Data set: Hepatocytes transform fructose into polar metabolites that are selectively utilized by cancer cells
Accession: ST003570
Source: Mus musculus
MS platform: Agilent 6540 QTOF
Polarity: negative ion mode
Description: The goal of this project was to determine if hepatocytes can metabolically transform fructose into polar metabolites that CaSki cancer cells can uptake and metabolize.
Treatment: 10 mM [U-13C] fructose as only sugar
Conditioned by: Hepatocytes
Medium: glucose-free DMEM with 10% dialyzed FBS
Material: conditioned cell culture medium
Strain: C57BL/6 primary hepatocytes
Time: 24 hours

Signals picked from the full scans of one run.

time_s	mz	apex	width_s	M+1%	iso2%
1212	1001.344	1.1e3	31	-	-
1212	426.852	1.0e3	13	-	-
1212	1248.587	9.2e2	26	-	-
1212	143.033	9.1e2	11	-	-
1213	96.980	1.1e3	20	-	-
1213	330.905	8.1e2	8	-	-
1213	196.866	7.9e2	9	-	-
1213	280.989	7.6e2	13	-	-
1213	772.755	6.5e2	9	-	-
1214	444.974	8.4e2	8	-	-
1214	419.842	7.0e2	14	-	-
1214	536.817	5.8e2	9	-	-
1215	182.991	1.5e3	63	-	-
1215	258.917	9.7e2	12	-	-
1215	1015.003	8.0e2	25	-	-
1215	178.843	7.6e2	9	-	-
1215	1301.578	7.0e2	40	-	-
1215	340.904	6.4e2	11	-	-
1216	284.272	1.0e3	48	-	-
1216	194.873	8.4e2	11	-	-
1216	203.842	5.7e2	11	-	-
1217	314.910	1.3e3	11	-	-
1217	230.985	1.1e3	15	-	-
1217	186.978	1.0e3	14	-	-
1218	238.931	8.0e2	7	-	-
1218	1037.657	6.7e2	7	-	-
1218	614.808	6.6e2	7	-	-
1218	236.937	6.5e2	4	-	-
1218	649.815	6.3e2	20	-	-
1219	364.880	9.9e2	32	-	-
1219	1195.611	8.4e2	41	-	-
1219	767.412	6.9e2	24	-	-
1219	732.099	6.1e2	39	-	-
1220	402.876	1.7e3	25	-	-
1220	1142.622	1.5e3	18	-	-
1220	116.934	8.7e2	14	-	-
1220	1049.994	8.4e2	20	-	-
1221	324.978	1.5e3	45	-	-
1221	58.030	8.6e2	9	-	-
1221	772.243	7.7e2	11	-	-
1221	1191.283	6.6e2	22	-	-
1221	984.179	6.5e2	14	-	-
1221	931.359	6.4e2	10	-	-
1221	311.176	6.2e2	13	-	-
1222	860.056	1.3e3	42	-	-
1222	944.028	1.2e3	60	-	-
1222	99.045	9.1e2	8	-	-
1222	430.850	8.7e2	31	-	-
1222	864.736	8.6e2	13	-	-
1222	1226.599	6.5e2	27	-	-
1222	1177.945	6.0e2	43	-	-
1222	1001.668	6.0e2	14	-	-
1223	123.972	1.8e3	8	-	-
1223	280.985	1.1e3	15	-	-
1223	1036.977	7.0e2	13	-	-
1223	666.795	6.6e2	11	-	-
1223	979.684	5.7e2	6	-	-
1224	441.866	1.9e3	11	-	-
1224	294.182	7.1e2	4	-	-
1224	59.003	6.8e2	12	-	-
1224	204.916	5.7e2	9	-	-
1225	324.889	1.0e3	40	-	-
1225	338.908	7.0e2	7	-	-
1225	739.254	6.4e2	5	-	-
1225	966.348	6.1e2	6	-	-
1226	1213.270	8.5e2	14	-	-
1227	171.964	1.3e3	17	-	-
1227	966.029	1.0e3	7	-	-
1227	277.930	9.2e2	7	-	-
1227	613.296	8.7e2	12	-	-
1227	895.704	7.9e2	16	-	-
1227	111.001	7.2e2	10	-	-
1227	178.845	6.6e2	9	-	-
1227	1285.071	6.4e2	15	-	-
1227	944.354	5.9e2	14	-	-
1228	1050.005	9.7e2	10	-	-
1228	444.977	9.2e2	40	-	-
1228	1120.651	8.7e2	12	-	-
1228	112.986	8.7e2	28	-	-
1228	490.965	7.4e2	9	-	-
1228	135.944	6.0e2	7	-	-
1229	364.885	1.1e3	9	-	-
1229	186.976	8.9e2	10	-	-
1229	772.758	6.5e2	13	-	-
1230	1003.678	1.2e3	35	-	-
1230	1072.320	6.3e2	9	-	-
1230	121.034	6.0e2	10	-	-
1230	966.684	5.9e2	10	-	-
1231	185.082	1.7e3	7	-	-
1231	426.845	1.1e3	15	-	-
1231	330.907	9.5e2	44	-	-
1231	792.241	8.5e2	7	-	-
1231	1056.671	8.1e2	7	-	-
1232	1222.096	7.2e2	22	-	-
1232	322.984	6.8e2	9	-	-
1232	1311.573	6.6e2	11	-	-
1232	1226.602	5.9e2	5	-	-
1233	526.832	1.2e3	15	-	-
1233	124.974	1.2e3	34	-	-
1233	256.239	9.4e2	13	-	-
1233	931.182	8.4e2	6	-	-
1233	430.856	7.7e2	10	-	-
1233	898.224	6.0e2	15	-	-
1233	340.900	5.9e2	4	-	-
1234	368.893	1.3e3	4	-	-
1235	860.048	1.2e3	8	-	-
1235	1162.628	6.4e2	43	-	-
1236	683.447	1.0e3	17	-	-
1236	548.832	9.4e2	16	-	-
1236	134.974	8.0e2	7	-	-
1236	895.721	6.4e2	9	-	-
1237	982.007	1.0e3	62	-	-
1237	1056.656	9.0e2	58	-	-
1237	1301.565	7.1e2	12	-	-
1237	790.080	7.0e2	7	-	-
1237	878.210	6.8e2	10	-	-
1237	633.794	6.5e2	10	-	-
1237	1016.676	6.4e2	9	-	-
1238	864.729	1.5e3	10	-	-
1238	237.934	1.2e3	44	-	-
1238	984.178	7.9e2	14	-	-
1238	931.352	6.9e2	7	-	-
1238	1099.646	6.6e2	6	-	-
1238	866.728	6.3e2	7	-	-
1239	490.972	6.5e2	6	-	-
1240	165.977	7.2e2	8	-	-
1240	172.963	6.3e2	12	-	-
1241	838.067	1.2e3	15	-	-
1241	116.943	7.2e2	8	-	-
1241	792.752	6.3e2	16	-	-
1241	59.001	6.2e2	14	-	-
1241	1001.668	6.0e2	13	-	-
1242	547.834	1.6e3	26	-	-
1243	80.013	1.5e3	87	-	-
1243	364.880	1.2e3	25	-	-
1243	1085.313	9.8e2	39	-	-
1243	1015.697	9.1e2	14	-	-
1243	338.913	9.1e2	45	-	-
1243	194.870	9.0e2	24	-	-
1243	686.784	7.8e2	9	-	-
1243	1258.567	7.0e2	8	-	-
1244	402.880	2.0e3	9	-	-
1244	186.974	1.3e3	45	-	-
1244	1120.636	1.1e3	34	-	-
1244	256.243	1.0e3	4	-	-
1244	580.821	8.5e2	16	-	-
1244	1109.654	7.1e2	12	-	-
1244	1038.680	6.9e2	10	-	-
1244	1226.611	6.7e2	9	-	-
1245	1098.679	9.4e2	7	-	-
1245	426.850	9.2e2	17	-	-
1245	898.213	8.3e2	9	-	-
1245	343.905	8.1e2	10	-	-
1245	860.389	6.7e2	27	-	-
1245	966.346	6.3e2	15	-	-
1246	277.930	1.2e3	7	-	-
1246	792.242	1.1e3	12	-	-
1246	1004.172	6.0e2	21	-	-
1247	338.907	8.0e2	12	-	-
1247	122.001	7.4e2	9	-	-
1247	746.755	6.9e2	7	-	-
1247	838.392	6.9e2	9	-	-
1247	150.098	6.3e2	11	-	-
1247	909.368	6.0e2	16	-	-
1248	979.350	1.3e3	42	-	-
1248	1015.685	1.1e3	24	-	-
1248	633.796	8.9e2	10	-	-
1248	428.841	8.6e2	29	-	-
1248	898.711	8.2e2	22	-	-
1248	393.867	6.0e2	12	-	-
1249	683.449	1.5e3	12	-	-
1249	966.020	1.4e3	35	-	-
1249	284.272	9.4e2	36	-	-
1249	324.887	9.2e2	12	-	-
1249	944.367	7.4e2	27	-	-
1249	273.930	7.1e2	10	-	-
1249	1015.001	6.8e2	16	-	-
1249	479.826	6.6e2	10	-	-
1249	1222.095	6.5e2	9	-	-
1250	256.239	9.0e2	7	-	-
1250	971.689	7.6e2	18	-	-
1250	134.974	6.3e2	8	-	-
1251	536.815	6.7e2	29	-	-
1251	117.953	6.5e2	11	-	-
1252	123.971	1.9e3	12	-	-
1252	767.421	1.4e3	28	-	-
1252	1003.676	1.4e3	11	39	-
1252	230.984	1.2e3	23	-	-
1252	1001.680	5.8e2	8	-	-
1253	944.031	1.3e3	32	-	-
1253	96.984	1.3e3	42	-	-
1253	792.757	9.0e2	19	-	-
1253	873.714	8.2e2	49	-	-
1253	860.718	7.6e2	26	-	-
1253	1118.653	7.3e2	51	-	-
1253	1177.940	5.8e2	21	-	-
1254	526.836	1.9e3	6	-	-
1254	760.756	7.1e2	21	-	-
1255	825.385	9.1e2	22	-	-
1255	1085.324	8.4e2	15	-	-
1255	813.738	8.2e2	21	-	-
1255	601.818	6.0e2	10	-	-
1256	1056.663	1.2e3	15	-	-
1256	909.720	9.8e2	33	-	-
1256	719.107	8.1e2	7	-	-
1256	648.121	7.1e2	18	-	-
1256	878.713	7.0e2	20	-	-
1257	346.874	1.2e3	19	-	-
1257	258.915	7.8e2	11	-	-
1257	895.705	7.2e2	12	-	-
1257	1131.624	6.0e2	15	-	-
1258	547.015	1.1e3	7	-	-
1258	760.766	8.9e2	17	-	-
1258	1038.668	8.6e2	5	-	-
1258	1078.654	7.9e2	49	-	-
1258	428.850	7.0e2	6	-	-
1258	536.819	6.9e2	10	-	-
1258	1179.117	6.5e2	26	-	-
1258	449.865	6.4e2	14	-	-
1258	1275.096	6.1e2	8	-	-
1259	165.979	1.1e3	20	-	-
1259	1072.000	1.0e3	9	-	-
1259	767.750	7.4e2	42	-	-
1259	446.845	6.8e2	19	-	-
1259	754.410	5.9e2	8	-	-
1260	1003.679	1.6e3	53	-	-
1260	666.785	1.4e3	65	-	-
1260	426.851	8.7e2	9	-	-
1260	116.937	8.4e2	16	-	-
1260	838.725	8.2e2	14	-	-
1260	1182.623	8.1e2	46	-	-
1260	430.849	8.1e2	10	-	-
1260	1184.610	6.2e2	10	-	-
1260	984.680	5.8e2	6	-	-
1261	1001.343	1.5e3	49	-	-
1261	931.019	1.3e3	12	-	-
1261	273.925	9.0e2	22	-	-
1261	324.982	8.8e2	12	-	-
1261	590.820	8.1e2	42	-	-
1261	951.688	7.1e2	10	-	-
1261	1001.662	6.7e2	19	-	-
1262	560.321	1.6e3	70	-	-
1262	767.425	1.2e3	9	-	-
1262	256.239	1.0e3	6	-	-
1262	1036.961	7.9e2	7	-	-
1262	561.879	6.2e2	10	-	-
1263	772.250	1.9e3	39	-	-
1263	686.782	1.2e3	17	-	-
1263	324.892	8.4e2	14	-	-
1263	490.969	7.3e2	21	-	-
1263	707.775	7.0e2	13	-	-
1263	1004.179	6.7e2	10	75	-
1263	966.682	5.9e2	24	-	-
1263	1057.659	5.8e2	5	-	-
1264	194.871	9.3e2	17	-	-
1264	1109.649	8.3e2	13	-	-
1264	580.821	7.5e2	9	-	-
1264	655.299	6.0e2	10	-	-
1265	185.082	1.9e3	7	-	-
1265	185.974	1.8e3	96	-	-
1265	1015.681	1.3e3	13	-	-
1265	966.349	8.3e2	29	-	-
1265	790.077	7.4e2	8	-	-
1266	613.302	2.0e3	43	-	-
1266	508.843	1.7e3	43	-	-
1266	825.057	1.6e3	59	-	-
1266	124.975	1.2e3	23	-	-
1266	1085.313	1.1e3	21	-	-
1266	1107.305	8.4e2	97	-	-
1266	1195.612	7.3e2	12	-	-
1266	428.842	6.6e2	12	-	-
1266	923.372	5.8e2	6	-	-
1267	686.282	1.9e3	69	-	-
1267	732.100	1.8e3	32	-	-
1267	633.301	1.7e3	79	75	-
1267	1248.592	1.3e3	40	-	-
1267	182.989	1.2e3	5	-	-
1267	237.936	1.1e3	20	-	-
1267	866.728	9.8e2	43	-	-
1267	449.861	7.0e2	8	-	-
1267	873.725	7.0e2	16	-	-
1267	909.371	6.7e2	8	-	-
1268	143.034	1.7e3	39	-	-
1268	256.241	1.2e3	13	-	-
1268	99.044	1.1e3	50	-	-
1268	106.007	1.0e3	13	-	-
1268	1071.984	1.0e3	76	-	-
1268	852.719	6.7e2	33	-	-
1268	163.994	6.7e2	12	-	-
1269	825.231	2.0e3	74	-	-
1269	196.939	1.2e3	19	-	-
1269	343.900	1.1e3	53	-	-
1269	951.195	9.6e2	29	-	-
1269	898.709	8.8e2	40	-	-
1269	754.421	7.7e2	14	-	-
1269	1076.657	7.4e2	54	-	-
1269	485.859	6.7e2	30	-	-
1269	1155.955	6.4e2	26	-	-
1270	719.770	1.8e3	68	-	-
1270	174.959	1.5e3	23	-	-
1270	324.887	1.0e3	7	-	-
1270	548.834	1.0e3	34	-	-
1270	1037.153	9.4e2	56	-	-
1270	838.383	8.0e2	6	-	-
1270	1195.598	7.5e2	4	-	-
1270	309.951	6.6e2	7	-	-
1271	686.781	1.3e3	36	-	-
1271	444.981	8.4e2	17	-	-
1271	143.991	6.0e2	19	-	-
1271	719.435	5.9e2	8	-	-
1272	792.250	1.3e3	67	-	-
1272	719.090	9.2e2	8	-	-
1272	909.042	7.2e2	9	-	-
1272	874.057	7.0e2	16	-	-
1273	845.230	1.3e3	73	-	-
1273	878.718	9.6e2	15	-	-
1273	1131.640	7.8e2	12	-	-
1273	648.128	7.7e2	9	-	-
1273	280.988	7.6e2	10	-	-
1273	919.711	6.8e2	18	-	-
1274	966.015	1.5e3	56	-	-
1274	1049.994	1.2e3	65	-	-
1274	760.762	9.1e2	8	-	-
1274	430.847	7.8e2	9	-	-
1274	971.696	7.6e2	14	-	-
1274	1285.082	6.5e2	9	-	-
1274	653.795	6.2e2	11	-	-
1275	547.832	1.8e3	39	-	-
1275	739.768	1.4e3	55	-	-
1275	633.799	1.2e3	38	-	-
1275	813.742	9.4e2	19	-	-
1275	1162.632	7.6e2	11	-	-
1275	895.698	7.2e2	15	-	-
1276	931.031	9.6e2	7	-	-
1276	951.698	8.6e2	51	-	-
1276	1109.635	8.5e2	33	-	-
1276	95.981	8.2e2	11	-	-
1276	1177.957	6.6e2	13	-	-
1277	754.084	1.8e3	15	-	-
1277	845.732	9.3e2	46	-	-
1277	826.242	7.0e2	11	-	-
1277	790.068	6.7e2	7	-	-
1278	508.840	1.5e3	23	-	-
1278	250.945	1.4e3	50	-	-
1278	237.939	1.2e3	9	-	-
1278	1014.980	9.7e2	8	-	-
1278	107.935	8.8e2	28	-	-
1278	1036.972	8.4e2	13	-	-
1278	910.720	6.2e2	22	-	-
1279	1038.669	1.1e3	38	-	-
1279	838.399	8.1e2	29	-	-
1279	707.769	6.4e2	5	-	-
1279	325.192	6.2e2	8	-	-
1279	655.298	5.9e2	14	-	-
1280	683.444	1.8e3	39	-	-
1280	696.776	1.1e3	67	-	-
1280	59.001	8.2e2	27	-	-
1280	273.927	8.0e2	26	-	-
1280	203.993	5.9e2	11	-	-
1281	580.814	1.0e3	22	-	-
1281	972.683	9.7e2	13	-	-
1281	1195.611	9.7e2	10	-	-
1281	165.977	9.7e2	11	-	-
1281	1117.651	9.5e2	64	-	-
1281	269.959	8.7e2	14	-	-
1281	393.868	8.5e2	7	-	-
1281	860.384	7.8e2	18	81	-
1281	454.358	6.1e2	16	-	-
1282	348.040	1.5e3	10	-	-
1282	165.974	8.7e2	21	-	-
1282	122.001	7.2e2	10	-	-
1282	449.863	6.2e2	5	-	-
1283	1071.986	1.1e3	35	-	-
1283	485.865	6.2e2	16	-	-
1283	923.378	5.9e2	21	-	-
1284	256.238	7.9e2	7	-	-
1284	1016.683	7.9e2	38	-	-
1284	590.828	6.5e2	7	-	-
1285	683.773	6.1e2	14	-	-
1285	1099.646	5.8e2	18	-	-
1286	1248.595	1.5e3	31	-	-
1286	230.988	1.1e3	17	-	-
1286	760.760	8.3e2	8	-	-
1286	163.997	6.8e2	20	-	-
1287	344.983	1.5e3	21	-	-
1287	346.873	1.0e3	13	-	-
1287	951.187	8.5e2	12	-	-
1287	1182.629	7.8e2	34	-	-
1287	817.398	7.7e2	18	-	-
1287	803.082	6.7e2	5	-	-
1288	866.719	1.1e3	16	-	-
1288	95.980	8.2e2	6	-	-
1288	227.204	6.0e2	18	-	-
1288	1076.668	6.0e2	6	-	-
1289	444.973	5.9e2	7	-	-
1289	1248.882	5.8e2	9	-	-
1290	196.942	1.3e3	6	-	-
1290	971.699	8.1e2	16	-	-
1290	280.988	7.6e2	16	-	-
1290	428.841	6.8e2	5	-	-
